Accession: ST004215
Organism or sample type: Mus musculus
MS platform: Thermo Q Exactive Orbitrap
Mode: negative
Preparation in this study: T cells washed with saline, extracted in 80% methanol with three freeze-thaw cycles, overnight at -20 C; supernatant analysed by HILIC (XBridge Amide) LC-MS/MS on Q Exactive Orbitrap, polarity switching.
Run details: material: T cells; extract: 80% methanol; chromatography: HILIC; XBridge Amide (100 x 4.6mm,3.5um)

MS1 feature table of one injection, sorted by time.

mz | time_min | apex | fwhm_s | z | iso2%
136.0483 | 10.06 | 3.7e4 | 37 | - | -
216.0277 | 10.06 | 3.6e4 | 12 | - | -
267.2328 | 10.06 | 3.6e4 | 17 | - | -
76.0123 | 10.06 | 3.4e4 | 40 | - | -
89.0023 | 10.08 | 3.7e5 | 35 | - | -
132.0916 | 10.08 | 3.3e5 | 43 | - | -
403.5558 | 10.08 | 1.7e5 | 18 | - | -
120.0666 | 10.08 | 5.4e4 | 170 | - | -
227.0047 | 10.08 | 4.9e4 | 77 | - | -
401.1303 | 10.08 | 4.8e4 | 15 | - | -
206.9469 | 10.08 | 3.2e4 | 12 | - | -
69.0095 | 10.08 | 2.9e4 | 30 | - | -
89.0340 | 10.11 | 1.6e5 | 27 | - | -
150.0559 | 10.11 | 6.1e4 | 115 | - | -
129.0326 | 10.11 | 5.5e4 | 40 | - | -
133.0538 | 10.14 | 1.2e5 | 23 | - | -
171.0775 | 10.14 | 8.3e4 | 27 | - | -
88.9377 | 10.14 | 6.8e4 | 17 | - | -
295.1399 | 10.14 | 3.9e4 | 36 | - | -
133.1747 | 10.17 | 1.5e5 | 17 | - | -
129.0515 | 10.17 | 8.9e4 | 38 | - | -
116.0647 | 10.17 | 5.6e4 | 40 | - | -
240.1352 | 10.17 | 5.4e4 | 105 | - | -
130.9986 | 10.17 | 5.3e4 | 30 | - | -
267.0719 | 10.17 | 3.9e4 | 23 | - | -
86.0250 | 10.17 | 3.5e4 | 61 | - | -
78.9861 | 10.17 | 3.2e4 | 43 | - | -
133.0554 | 10.20 | 2.6e5 | 28 | - | -
130.1264 | 10.20 | 2.1e5 | 23 | - | -
133.0021 | 10.20 | 6.9e4 | 15 | - | -
180.0778 | 10.20 | 3.6e4 | 83 | - | -
267.0353 | 10.22 | 2.2e5 | 8 | - | -
116.0673 | 10.22 | 1.6e5 | 7 | - | -
133.0225 | 10.22 | 1.4e5 | 26 | - | -
289.0177 | 10.22 | 1.4e5 | 10 | - | -
133.0311 | 10.22 | 1.3e5 | 28 | - | -
121.0390 | 10.22 | 1.3e5 | 121 | - | -
231.0315 | 10.22 | 1.2e5 | 22 | - | -
133.0256 | 10.22 | 1.0e5 | 33 | - | -
72.9931 | 10.22 | 9.5e4 | 25 | - | -
304.9917 | 10.22 | 7.5e4 | 13 | - | -
198.1135 | 10.22 | 6.4e4 | 192 | - | -
117.0776 | 10.22 | 3.8e4 | 18 | - | -
144.0419 | 10.22 | 3.3e4 | 8 | - | -
71.0138 | 10.25 | 3.3e5 | 13 | - | -
275.0213 | 10.25 | 1.5e5 | 10 | - | -
119.0305 | 10.25 | 9.4e4 | 146 | - | -
131.0662 | 10.25 | 8.8e4 | 30 | - | -
326.1106 | 10.25 | 8.0e4 | 126 | - | -
230.9910 | 10.25 | 5.8e4 | 17 | - | -
118.9997 | 10.25 | 4.6e4 | 173 | - | -
100.0402 | 10.25 | 4.4e4 | 15 | - | -
161.0566 | 10.25 | 3.8e4 | 10 | - | -
172.0402 | 10.25 | 3.2e4 | 13 | - | -
308.0722 | 10.28 | 2.2e5 | 18 | - | -
344.0325 | 10.28 | 2.0e5 | 18 | - | -
328.0585 | 10.28 | 1.7e5 | 18 | - | -
89.0153 | 10.28 | 1.6e5 | 13 | - | -
153.0669 | 10.28 | 1.2e5 | 266 | - | -
491.0855 | 10.28 | 7.3e4 | 15 | - | -
284.2676 | 10.28 | 5.8e4 | 33 | - | -
139.0149 | 10.28 | 5.4e4 | 122 | - | -
203.1035 | 10.28 | 4.0e4 | 28 | - | -
119.0698 | 10.28 | 4.0e4 | 96 | - | -
475.1115 | 10.28 | 3.8e4 | 12 | - | -
138.0560 | 10.28 | 3.6e4 | 50 | - | -
123.0337 | 10.28 | 3.4e4 | 28 | - | -
108.0455 | 10.28 | 3.0e4 | 61 | - | -
89.0025 | 10.31 | 3.5e5 | 10 | - | -
89.0478 | 10.31 | 3.2e5 | 23 | - | -
133.0242 | 10.31 | 9.9e4 | 26 | - | -
146.0398 | 10.31 | 9.7e4 | 17 | - | -
130.1001 | 10.31 | 6.8e4 | 10 | - | -
88.0123 | 10.31 | 6.2e4 | 68 | - | -
166.9836 | 10.31 | 4.7e4 | 13 | - | -
156.1029 | 10.31 | 3.6e4 | 17 | - | -
234.1075 | 10.31 | 3.2e4 | 25 | - | -
130.0510 | 10.33 | 5.4e5 | 12 | - | -
156.0277 | 10.33 | 1.5e5 | 23 | - | -
128.0403 | 10.33 | 1.2e5 | 83 | - | -
131.0763 | 10.33 | 8.6e4 | 53 | - | -
152.0023 | 10.33 | 5.0e4 | 183 | - | -
200.1290 | 10.33 | 4.8e4 | 60 | - | -
137.0436 | 10.33 | 4.5e4 | 80 | - | -
184.0615 | 10.33 | 2.8e4 | 55 | - | -
116.0760 | 10.36 | 1.9e5 | 96 | - | -
172.0018 | 10.36 | 1.4e5 | 18 | - | -
129.0607 | 10.36 | 1.2e5 | 258 | - | -
243.0983 | 10.36 | 7.7e4 | 51 | - | -
116.0434 | 10.36 | 6.5e4 | 46 | - | -
205.0724 | 10.36 | 3.8e4 | 52 | - | -
651.1197 | 10.36 | 2.9e4 | 8 | - | -
191.0194 | 10.39 | 4.2e4 | 7 | - | -
62.0213 | 10.39 | 3.2e4 | 33 | - | -
199.1088 | 10.42 | 1.8e5 | 309 | - | -
123.0281 | 10.42 | 1.7e5 | 306 | - | -
146.0520 | 10.42 | 1.6e5 | 15 | - | -
146.0505 | 10.42 | 1.3e5 | 17 | - | -
117.0688 | 10.42 | 9.7e4 | 218 | - | -
308.0814 | 10.42 | 5.7e4 | 18 | - | -
213.1607 | 10.42 | 5.2e4 | 7 | - | -
172.0615 | 10.42 | 4.8e4 | 52 | - | -
142.0408 | 10.42 | 3.7e4 | 17 | - | -
317.1822 | 10.42 | 3.1e4 | 10 | - | -
221.9753 | 10.42 | 2.9e4 | 12 | - | -
131.0349 | 10.44 | 3.9e5 | 15 | - | -
228.0488 | 10.44 | 2.7e5 | 18 | - | -
210.0883 | 10.44 | 2.2e5 | 283 | - | -
244.0225 | 10.44 | 1.9e5 | 17 | - | -
168.0278 | 10.44 | 1.7e5 | 17 | - | -
102.0559 | 10.44 | 1.6e5 | 27 | - | -
331.0550 | 10.44 | 1.4e5 | 12 | - | -
416.0221 | 10.44 | 9.6e4 | 228 | - | -
204.0044 | 10.44 | 8.5e4 | 22 | - | -
184.0017 | 10.44 | 7.6e4 | 17 | - | -
156.9976 | 10.44 | 7.4e4 | 13 | - | -
293.0987 | 10.44 | 6.2e4 | 12 | - | -
229.0829 | 10.44 | 6.2e4 | 22 | - | -
149.0091 | 10.44 | 6.1e4 | 18 | - | -
94.0299 | 10.44 | 3.9e4 | 10 | - | -
165.0784 | 10.44 | 3.7e4 | 65 | - | -
116.0674 | 10.47 | 1.6e5 | 18 | - | -
129.0508 | 10.47 | 1.1e5 | 47 | - | -
266.0047 | 10.47 | 9.5e4 | 15 | - | -
128.0304 | 10.47 | 9.4e4 | 27 | - | -
131.0662 | 10.47 | 7.8e4 | 18 | - | -
151.0512 | 10.47 | 7.7e4 | 47 | - | -
146.0536 | 10.47 | 6.7e4 | 18 | - | -
219.9782 | 10.47 | 5.9e4 | 18 | - | -
281.9786 | 10.47 | 5.3e4 | 17 | - | -
146.0947 | 10.47 | 3.8e4 | 8 | - | -
131.0927 | 10.50 | 1.5e5 | 65 | - | -
143.0543 | 10.50 | 8.2e4 | 83 | - | -
164.0387 | 10.50 | 7.4e4 | 33 | - | -
89.0086 | 10.50 | 2.8e4 | 10 | - | -
65.0144 | 10.53 | 4.4e5 | 281 | - | -
382.5505 | 10.53 | 2.1e5 | 17 | - | -
149.0469 | 10.53 | 7.8e4 | 32 | - | -
156.9976 | 10.53 | 7.7e4 | 13 | - | -
130.1090 | 10.53 | 6.6e4 | 40 | - | -
156.0013 | 10.53 | 5.7e4 | 165 | - | -
175.0613 | 10.53 | 4.2e4 | 28 | - | -
119.0542 | 10.53 | 3.6e4 | 12 | - | -
145.0618 | 10.55 | 4.6e5 | 22 | - | -
98.9668 | 10.55 | 3.0e5 | 48 | - | -
134.8946 | 10.55 | 2.7e5 | 47 | - | -
130.1280 | 10.55 | 2.3e5 | 12 | - | -
92.0115 | 10.55 | 4.9e4 | 20 | - | -
130.9571 | 10.55 | 4.6e4 | 45 | - | -
135.0297 | 10.55 | 4.5e4 | 30 | - | -
69.0094 | 10.55 | 3.7e4 | 45 | - | -
131.0630 | 10.55 | 2.8e4 | 12 | - | -
172.9577 | 10.55 | 2.8e4 | 17 | - | -
158.0612 | 10.55 | 2.7e4 | 25 | - | -
89.0343 | 10.58 | 2.1e5 | 10 | - | -
283.2640 | 10.58 | 1.6e5 | 260 | - | -
116.0772 | 10.58 | 7.9e4 | 78 | - | -
100.0402 | 10.58 | 3.6e4 | 20 | - | -
176.0392 | 10.58 | 2.9e4 | 12 | - | -
88.9361 | 10.61 | 1.1e5 | 70 | - | -
94.9806 | 10.61 | 1.1e5 | 131 | - | -
61.9882 | 10.61 | 1.1e5 | 45 | - | -
253.2171 | 10.61 | 1.0e5 | 100 | - | -
136.8916 | 10.61 | 8.6e4 | 32 | - | -
242.0795 | 10.61 | 7.8e4 | 22 | - | -
292.0720 | 10.61 | 5.6e4 | 20 | - | -
187.0418 | 10.61 | 5.0e4 | 13 | - | -
166.0640 | 10.61 | 4.5e4 | 60 | - | -
116.0572 | 10.61 | 3.9e4 | 43 | - | -
134.0538 | 10.61 | 3.3e4 | 17 | - | -
78.9861 | 10.61 | 3.0e4 | 20 | - | -
115.9401 | 10.61 | 3.0e4 | 32 | - | -
105.0015 | 10.61 | 2.8e4 | 13 | - | -
255.2327 | 10.64 | 5.5e5 | 329 | - | -
316.1166 | 10.64 | 5.3e5 | 13 | 1 | -
558.0655 | 10.64 | 2.7e5 | 15 | 1 | -
132.0937 | 10.64 | 2.4e5 | 28 | - | -
89.0329 | 10.64 | 1.4e5 | 5 | - | -
267.2325 | 10.64 | 3.9e4 | 7 | - | -
89.0148 | 10.67 | 1.9e5 | 23 | - | -
89.0363 | 10.67 | 9.7e4 | 13 | - | -
72.0091 | 10.67 | 7.3e4 | 43 | - | -
130.0660 | 10.67 | 5.5e4 | 33 | - | -
254.9675 | 10.67 | 4.6e4 | 15 | - | -
138.0306 | 10.67 | 4.5e4 | 62 | - | -
189.9886 | 10.67 | 3.4e4 | 15 | - | -
175.0360 | 10.69 | 4.4e5 | 15 | - | -
187.1339 | 10.69 | 4.9e4 | 58 | - | -
237.0613 | 10.69 | 4.3e4 | 53 | - | -
251.9889 | 10.69 | 3.1e4 | 10 | - | -
717.3031 | 10.72 | 1.1e5 | 18 | 2 | -
214.0332 | 10.72 | 5.8e4 | 27 | - | -
383.1146 | 10.72 | 4.8e4 | 13 | - | -
207.0508 | 10.72 | 4.6e4 | 15 | - | -
319.1298 | 10.72 | 4.3e4 | 40 | - | -
230.0071 | 10.72 | 3.8e4 | 17 | - | -
146.9830 | 10.72 | 3.3e4 | 18 | - | -
160.9115 | 10.72 | 3.2e4 | 12 | - | -
89.0337 | 10.75 | 2.3e5 | 7 | - | -
130.1035 | 10.75 | 1.6e5 | 7 | - | -
186.0383 | 10.75 | 8.6e4 | 17 | - | -
202.0123 | 10.75 | 5.4e4 | 25 | - | -
123.0200 | 10.75 | 3.8e4 | 52 | - | -
152.0465 | 10.75 | 3.4e4 | 13 | - | -
118.0589 | 10.75 | 2.8e4 | 22 | - | -
130.0761 | 10.78 | 9.5e4 | 13 | - | -
132.0431 | 10.78 | 5.3e4 | 17 | - | -
136.0483 | 10.78 | 3.0e4 | 17 | - | -
131.0409 | 10.80 | 6.2e4 | 15 | - | -
189.0048 | 10.80 | 5.4e4 | 32 | - | -
112.0039 | 10.80 | 3.6e4 | 57 | - | -
113.0356 | 10.83 | 5.1e5 | 18 | - | -
89.0470 | 10.83 | 3.5e5 | 23 | - | -
114.0196 | 10.83 | 3.1e5 | 28 | - | -
130.1264 | 10.83 | 2.5e5 | 22 | - | -
213.0491 | 10.83 | 2.3e5 | 17 | - | -
116.1054 | 10.83 | 8.2e4 | 66 | - | -
373.1002 | 10.83 | 6.2e4 | 13 | - | -
141.0616 | 10.83 | 3.3e4 | 20 | - | -
144.0454 | 10.86 | 2.7e5 | 20 | - | -
229.0230 | 10.86 | 1.6e5 | 22 | - | -
119.0312 | 10.86 | 6.7e4 | 10 | - | -
167.0228 | 10.86 | 5.7e4 | 13 | - | -
284.2674 | 10.86 | 4.5e4 | 62 | - | -
263.0996 | 10.86 | 3.3e4 | 10 | - | -
214.0485 | 10.89 | 5.0e5 | 18 | 1 | -
120.0382 | 10.89 | 4.9e5 | 13 | - | -
130.0511 | 10.89 | 4.7e5 | 71 | 1 | -
628.0585 | 10.89 | 1.7e5 | 15 | - | -
204.9785 | 10.89 | 5.3e4 | 13 | - | -
190.0506 | 10.89 | 4.8e4 | 23 | - | -
89.0161 | 10.92 | 1.6e5 | 8 | - | -
89.0334 | 10.92 | 1.5e5 | 42 | - | -
188.0927 | 10.92 | 3.9e4 | 17 | - | -
191.0197 | 10.92 | 3.7e4 | 18 | - | -
155.0713 | 10.92 | 3.5e4 | 37 | - | -
89.0356 | 10.94 | 1.6e5 | 7 | - | -
112.9373 | 10.94 | 7.5e4 | 15 | - | -
227.0048 | 10.94 | 4.4e4 | 42 | - | -
178.0508 | 10.94 | 3.0e4 | 27 | - | -
644.0325 | 10.97 | 1.7e5 | 15 | 1 | -
221.1030 | 10.97 | 4.8e4 | 33 | - | -
135.8946 | 10.97 | 4.0e4 | 35 | - | -
241.0747 | 10.97 | 2.8e4 | 13 | - | -
131.0350 | 11.00 | 4.0e5 | 42 | - | -
174.0884 | 11.00 | 3.7e5 | 18 | 1 | -
88.9884 | 11.00 | 2.0e5 | 23 | - | -
145.0700 | 11.00 | 6.2e4 | 38 | - | -
184.0726 | 11.00 | 5.4e4 | 63 | - | -
629.0618 | 11.00 | 5.3e4 | 12 | - | -
77.0156 | 11.00 | 4.8e4 | 67 | - | -
157.0057 | 11.00 | 3.2e4 | 8 | - | -
89.0469 | 11.03 | 3.6e5 | 22 | - | -
89.1125 | 11.03 | 1.9e5 | 86 | - | -
238.8915 | 11.03 | 8.9e4 | 8 | - | -
88.9377 | 11.03 | 6.3e4 | 37 | - | -
113.0608 | 11.03 | 4.3e4 | 157 | - | -
178.9728 | 11.03 | 4.2e4 | 23 | - | -
134.0538 | 11.05 | 4.8e4 | 27 | - | -
129.0325 | 11.05 | 3.8e4 | 25 | - | -
89.2011 | 11.05 | 2.7e4 | 27 | - | -
116.0673 | 11.08 | 1.8e5 | 50 | - | -
89.0432 | 11.08 | 6.0e4 | 17 | - | -
132.0382 | 11.08 | 4.6e4 | 13 | - | -
89.9959 | 11.08 | 4.4e4 | 13 | - | -
173.0047 | 11.08 | 3.3e4 | 22 | - | -
129.0744 | 11.08 | 3.0e4 | 20 | - | -
215.0327 | 11.11 | 3.2e5 | 15 | - | -
89.0013 | 11.11 | 2.4e5 | 22 | - | -
156.9815 | 11.11 | 1.2e5 | 32 | - | -
126.0561 | 11.11 | 1.2e5 | 233 | - | -
129.0509 | 11.11 | 1.0e5 | 43 | - | -
217.0299 | 11.11 | 9.2e4 | 12 | - | -
128.0304 | 11.11 | 8.5e4 | 38 | - | -
141.0112 | 11.11 | 7.8e4 | 22 | - | -
197.0929 | 11.11 | 7.1e4 | 47 | - | -
130.0658 | 11.11 | 6.0e4 | 45 | - | -
220.1189 | 11.11 | 4.1e4 | 38 | - | -
89.0148 | 11.14 | 2.1e5 | 15 | - | -
130.0711 | 11.14 | 1.4e5 | 20 | - | -
99.0199 | 11.14 | 6.2e4 | 27 | - | -
110.0359 | 11.14 | 3.2e4 | 27 | - | -
89.0084 | 11.14 | 3.1e4 | 12 | - | -
110.9852 | 11.17 | 6.0e4 | 32 | - | -
129.0952 | 11.17 | 4.2e4 | 42 | - | -
103.0230 | 11.17 | 3.3e4 | 32 | - | -
120.0382 | 11.19 | 4.8e5 | 12 | - | -
158.9948 | 11.19 | 2.6e5 | 8 | - | -
156.9827 | 11.19 | 2.1e5 | 25 | - | -
116.1056 | 11.19 | 8.3e4 | 83 | - | -
91.0555 | 11.19 | 6.2e4 | 153 | - | -
613.1424 | 11.19 | 5.8e4 | 13 | - | -
89.0437 | 11.19 | 5.6e4 | 36 | - | -
208.0727 | 11.19 | 3.7e4 | 33 | - | -
130.0832 | 11.22 | 4.8e5 | 25 | - | -
89.0022 | 11.22 | 4.1e5 | 42 | - | -
128.0403 | 11.22 | 1.0e5 | 28 | - | -
131.0759 | 11.22 | 1.0e5 | 13 | - | -
119.0397 | 11.22 | 9.1e4 | 12 | - | -
149.0471 | 11.22 | 8.5e4 | 28 | - | -
116.0383 | 11.22 | 7.5e4 | 133 | - | -
103.0148 | 11.22 | 6.7e4 | 27 | - | -
401.1304 | 11.22 | 6.5e4 | 18 | - | -
267.2325 | 11.22 | 3.8e4 | 15 | - | -
119.0542 | 11.22 | 3.5e4 | 20 | - | -
105.0015 | 11.22 | 3.3e4 | 20 | - | -
211.0723 | 11.22 | 2.8e4 | 13 | - | -
169.9914 | 11.22 | 2.8e4 | 13 | - | -
131.0350 | 11.25 | 3.6e5 | 46 | - | -
269.0875 | 11.25 | 1.4e5 | 8 | - | -
170.8924 | 11.25 | 5.5e4 | 13 | - | -
238.0931 | 11.25 | 5.0e4 | 10 | - | -
178.0510 | 11.25 | 4.8e4 | 17 | - | -
130.1090 | 11.25 | 4.7e4 | 22 | - | -
213.0879 | 11.25 | 3.9e4 | 67 | - | -
87.0453 | 11.25 | 3.1e4 | 20 | - | -
182.0569 | 11.25 | 3.0e4 | 10 | - | -
194.9370 | 11.28 | 4.8e5 | 15 | - | -
89.0344 | 11.28 | 2.1e5 | 27 | - | -
130.1039 | 11.28 | 1.4e5 | 18 | - | -
137.9963 | 11.28 | 1.3e5 | 22 | - | -
181.0716 | 11.28 | 1.0e5 | 49 | - | -
337.0543 | 11.28 | 8.4e4 | 8 | - | -
212.9571 | 11.28 | 6.7e4 | 17 | - | -
96.0091 | 11.28 | 6.2e4 | 113 | - | -
166.9837 | 11.28 | 5.0e4 | 52 | - | -
550.8769 | 11.28 | 4.9e4 | 15 | - | -
108.9018 | 11.28 | 4.4e4 | 23 | - | -
116.0863 | 11.28 | 3.9e4 | 25 | - | -
183.1389 | 11.28 | 3.8e4 | 32 | - | -
157.0697 | 11.28 | 3.6e4 | 28 | - | -
200.1290 | 11.28 | 3.6e4 | 18 | - | -
136.9910 | 11.28 | 3.4e4 | 40 | - | -
119.0007 | 11.28 | 3.3e4 | 18 | - | -
156.9854 | 11.30 | 4.6e5 | 18 | - | -
89.0476 | 11.30 | 3.3e5 | 23 | - | -
130.1275 | 11.30 | 2.4e5 | 56 | - | -
157.1966 | 11.30 | 1.0e5 | 25 | - | -
147.0451 | 11.30 | 9.3e4 | 80 | - | -
131.0663 | 11.30 | 7.6e4 | 30 | - | -
156.7838 | 11.30 | 4.8e4 | 20 | - | -
116.2025 | 11.30 | 4.5e4 | 81 | - | -
164.9540 | 11.30 | 3.9e4 | 20 | - | -
128.0747 | 11.30 | 3.6e4 | 23 | - | -
115.9400 | 11.30 | 2.9e4 | 27 | - | -
134.9434 | 11.33 | 3.8e5 | 22 | - | -
157.0427 | 11.33 | 2.1e5 | 12 | - | -
330.8700 | 11.33 | 1.6e5 | 13 | - | -
162.9569 | 11.33 | 1.2e5 | 20 | - | -
292.9141 | 11.33 | 1.1e5 | 13 | - | -
226.0122 | 11.33 | 9.1e4 | 22 | - | -
150.0395 | 11.33 | 8.9e4 | 140 | - | -
98.9558 | 11.33 | 7.6e4 | 17 | - | -
428.8470 | 11.33 | 7.4e4 | 10 | - | -
328.9002 | 11.33 | 7.0e4 | 12 | - | -
144.0416 | 11.33 | 6.4e4 | 20 | - | -
114.9803 | 11.33 | 6.1e4 | 17 | - | -
116.0435 | 11.33 | 5.5e4 | 15 | - | -
410.9089 | 11.33 | 4.6e4 | 10 | - | -
490.8566 | 11.33 | 4.0e4 | 15 | - | -
141.0669 | 11.33 | 4.0e4 | 68 | - | -
131.1118 | 11.33 | 3.5e4 | 28 | - | -
91.0291 | 11.36 | 4.2e5 | 7 | - | -
162.0772 | 11.36 | 3.9e5 | 714 | - | -
310.9342 | 11.36 | 3.0e5 | 15 | - | -
158.9701 | 11.36 | 1.5e5 | 22 | - | -
143.9704 | 11.36 | 1.4e5 | 20 | - | -
232.8929 | 11.36 | 1.2e5 | 13 | - | -
194.9465 | 11.36 | 1.2e5 | 27 | - | -
217.0117 | 11.36 | 1.1e5 | 18 | - | -
354.9241 | 11.36 | 6.7e4 | 18 | - | -
198.0882 | 11.36 | 6.6e4 | 30 | - | -
548.8979 | 11.36 | 6.4e4 | 12 | - | -
90.0307 | 11.36 | 5.7e4 | 13 | - | -
129.0327 | 11.36 | 5.3e4 | 23 | - | -
240.9522 | 11.36 | 4.6e4 | 12 | - | -
190.0507 | 11.36 | 4.3e4 | 12 | - | -
232.9207 | 11.36 | 3.9e4 | 12 | - | -
88.8491 | 11.36 | 3.9e4 | 50 | - | -
192.9573 | 11.36 | 3.4e4 | 15 | - | -
69.0094 | 11.36 | 3.2e4 | 22 | - | -
156.9961 | 11.39 | 3.6e5 | 20 | - | -
450.9218 | 11.39 | 2.2e5 | 13 | - | -
156.9376 | 11.39 | 2.1e5 | 15 | - | -
760.0838 | 11.39 | 1.9e5 | 15 | 1 | -
156.9995 | 11.39 | 1.7e5 | 17 | - | -
294.9029 | 11.39 | 1.2e5 | 18 | - | -
284.9782 | 11.39 | 1.1e5 | 17 | - | -
157.0020 | 11.39 | 1.1e5 | 17 | - | -
408.9116 | 11.39 | 9.0e4 | 13 | - | -
452.9198 | 11.39 | 9.0e4 | 12 | - | -
220.0825 | 11.39 | 7.8e4 | 30 | - | -
452.9014 | 11.39 | 7.6e4 | 12 | - | -
156.9781 | 11.39 | 7.5e4 | 13 | - | -
157.0193 | 11.39 | 6.0e4 | 15 | - | -
312.9324 | 11.39 | 6.0e4 | 13 | - | -
129.9337 | 11.39 | 5.6e4 | 80 | - | -
262.0486 | 11.39 | 5.0e4 | 17 | - | -
156.9619 | 11.39 | 4.9e4 | 13 | - | -
112.0040 | 11.39 | 4.8e4 | 13 | - | -
